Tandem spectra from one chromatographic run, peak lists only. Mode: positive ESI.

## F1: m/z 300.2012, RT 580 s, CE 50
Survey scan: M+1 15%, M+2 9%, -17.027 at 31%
Ion m/z	rel_int
55.4926	0.939
94.3477	0.872
98.0034	0.919
121.1830	0.953
134.2202	1.000
159.9263	0.992
184.5973	0.781
222.7086	0.997
234.0333	0.902

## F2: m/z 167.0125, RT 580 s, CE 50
Ion m/z	rel_int
67.9735	0.327
84.9597	1.000
104.9852	0.357

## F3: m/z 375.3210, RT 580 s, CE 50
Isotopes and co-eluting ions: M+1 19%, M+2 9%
Ion m/z	rel_int
78.0702	0.880
84.0804	0.972
162.1587	0.900
169.0745	0.956
179.9194	0.954
333.3893	1.000

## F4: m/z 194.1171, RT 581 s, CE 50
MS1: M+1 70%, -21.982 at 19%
Ion m/z	rel_int
58.0651	0.264
71.0652	0.071
107.0493	0.174
135.0442	1.000
194.1174	0.745

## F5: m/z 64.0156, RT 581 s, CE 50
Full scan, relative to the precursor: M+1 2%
Ion m/z	rel_int
40.8725	0.946
45.3795	0.974
47.2639	1.000
60.6213	0.988

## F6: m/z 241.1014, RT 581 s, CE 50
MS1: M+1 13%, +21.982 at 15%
Ion m/z	rel_int
59.3996	0.424
62.9857	0.435
101.2307	0.400
141.5253	0.492
241.1033	1.000

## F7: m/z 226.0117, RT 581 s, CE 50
Ion m/z	rel_int
58.4850	0.874
108.1295	0.894
112.2650	0.845
118.2662	0.924
126.8092	0.944
175.6800	1.000

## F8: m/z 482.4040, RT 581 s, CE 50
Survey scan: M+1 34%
Ion m/z	rel_int
54.1049	0.790
75.2236	0.790
86.0655	0.845
89.0603	1.000
102.1383	0.849
120.3575	0.802
133.6399	0.866

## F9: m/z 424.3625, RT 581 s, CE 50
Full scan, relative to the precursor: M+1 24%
Ion m/z	rel_int
63.6122	1.000
64.7580	0.913
180.2772	0.902
202.4702	0.825
291.4700	0.922
322.3970	0.941
337.1157	0.954

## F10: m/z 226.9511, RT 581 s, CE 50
Ion m/z	rel_int
56.7087	1.000
90.9766	0.976
96.9169	0.937

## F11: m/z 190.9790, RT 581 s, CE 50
Ion m/z	rel_int
61.9421	0.774
105.9638	1.000

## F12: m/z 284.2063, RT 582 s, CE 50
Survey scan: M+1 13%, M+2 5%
Ion m/z	rel_int
50.5850	1.000
66.8048	0.619
69.1413	0.700
106.5634	0.804
112.2028	0.924

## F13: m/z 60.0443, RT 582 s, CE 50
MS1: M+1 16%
Ion m/z	rel_int
42.0337	0.016
43.0178	0.377
60.0443	1.000

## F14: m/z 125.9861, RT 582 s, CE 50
Ion m/z	rel_int
41.9320	0.850
44.9848	0.780
49.9114	1.000
59.0536	0.773
61.9129	0.708
72.0251	0.788
73.0172	0.669
74.8813	0.952
78.9892	0.758
79.9076	0.790
87.9649	0.843
89.9234	0.772
92.9945	0.748
97.1117	0.875
114.0736	0.947

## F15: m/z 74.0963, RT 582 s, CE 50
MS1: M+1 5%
Ion m/z	rel_int
46.0651	0.101
74.0964	1.000

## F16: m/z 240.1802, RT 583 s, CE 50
Ion m/z	rel_int
55.2028	0.973
96.5260	0.853
150.6834	1.000

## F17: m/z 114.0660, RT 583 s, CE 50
Ion m/z	rel_int
43.0179	0.174
44.0494	1.000
72.0808	0.717
86.0602	0.354
114.0657	0.917

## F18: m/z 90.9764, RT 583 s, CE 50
Ion m/z	rel_int
53.5099	1.000
70.0833	0.973
73.0845	0.832

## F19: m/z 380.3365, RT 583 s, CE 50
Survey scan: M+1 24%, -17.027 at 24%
Ion m/z	rel_int
50.1683	1.000
70.5680	0.746
189.8729	0.847
364.3380	0.942

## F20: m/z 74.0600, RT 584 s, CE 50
Ion m/z	rel_int
46.0651	1.000
74.0600	0.042

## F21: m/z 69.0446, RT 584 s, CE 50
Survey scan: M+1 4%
Ion m/z	rel_int
62.3897	0.099
69.0447	1.000

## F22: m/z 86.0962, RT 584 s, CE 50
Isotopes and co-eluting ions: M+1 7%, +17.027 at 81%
Ion m/z	rel_int
61.3147	0.258
86.0967	1.000

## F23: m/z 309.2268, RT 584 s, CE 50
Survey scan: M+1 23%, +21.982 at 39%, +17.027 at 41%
Ion m/z	rel_int
59.0491	1.000
146.8449	0.409
162.8038	0.456
193.7963	0.362

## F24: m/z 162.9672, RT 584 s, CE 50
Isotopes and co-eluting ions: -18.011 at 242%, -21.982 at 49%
Ion m/z	rel_int
42.4714	0.798
54.0800	0.821
94.5404	1.000
142.6229	0.887
154.3413	0.882

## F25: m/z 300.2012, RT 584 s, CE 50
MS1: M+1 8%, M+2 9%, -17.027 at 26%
Ion m/z	rel_int
52.9400	0.876
89.0597	1.000
92.8663	0.991
178.8213	0.922

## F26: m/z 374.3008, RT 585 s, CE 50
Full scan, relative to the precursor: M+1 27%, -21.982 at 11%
Ion m/z	rel_int
61.1796	1.000
72.0728	0.988
246.7327	0.974

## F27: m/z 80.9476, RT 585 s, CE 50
Ion m/z	rel_int
56.0424	1.000

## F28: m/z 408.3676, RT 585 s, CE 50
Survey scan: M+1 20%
Ion m/z	rel_int
52.9879	0.910
65.0381	1.000
231.7841	0.914
289.1240	0.955

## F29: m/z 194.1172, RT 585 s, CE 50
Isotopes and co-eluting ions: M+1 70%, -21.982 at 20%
Ion m/z	rel_int
58.0652	0.280
107.0492	0.278
135.0439	1.000
176.0704	0.093
194.1169	0.666

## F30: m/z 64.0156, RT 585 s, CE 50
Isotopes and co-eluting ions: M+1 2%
Ion m/z	rel_int
40.2251	0.939
45.2426	1.000

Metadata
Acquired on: Thermo Orbitrap Exploris 240
Run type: blank
Data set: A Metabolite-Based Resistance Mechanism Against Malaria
